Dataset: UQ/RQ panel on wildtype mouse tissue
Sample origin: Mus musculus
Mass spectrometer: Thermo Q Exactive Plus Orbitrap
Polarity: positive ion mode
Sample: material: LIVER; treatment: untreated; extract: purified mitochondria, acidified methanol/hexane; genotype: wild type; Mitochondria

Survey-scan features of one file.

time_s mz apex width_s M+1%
582 985.629 1.4e5 1 61
583 832.584 1.6e5 2 56
583 837.616 9.0e4 1 64
583 726.510 8.9e4 2 -
583 777.524 1.7e5 4 47
583 738.507 4.0e6 3 46
583 806.583 1.2e6 2 -
583 788.494 6.1e5 2 45
583 762.485 4.3e5 2 -
583 770.572 3.8e5 7 46
583 780.455 3.6e5 2 -
583 769.557 3.5e5 6 -
583 783.585 2.6e5 1 -
583 804.507 1.9e5 1 -
583 809.591 1.8e5 2 -
583 928.763 1.6e5 5 -
583 827.430 1.5e5 3 -
583 954.779 1.2e5 2 -
583 815.546 9.8e4 2 -
583 779.974 4.9e5 2 -
583 980.372 3.1e5 3 75
583 808.926 2.2e5 2 50
583 813.629 2.0e5 3 -
583 745.558 1.9e5 6 -
583 836.611 1.8e5 1 -
583 750.510 1.8e5 3 -
583 797.436 1.2e5 1 39
583 767.977 1.1e5 3 50
583 808.439 2.6e5 2 -
583 795.409 2.4e5 2 -
583 763.500 2.1e5 3 -
583 796.409 2.1e5 2 -
583 944.369 1.1e5 2 -
583 894.426 1.0e5 1 -
583 901.897 9.4e4 2 -
583 837.459 9.0e4 2 -
583 895.402 1.9e5 1 -
583 833.432 1.7e5 2 -
583 906.436 1.4e5 1 -
583 610.740 1.3e5 2 65
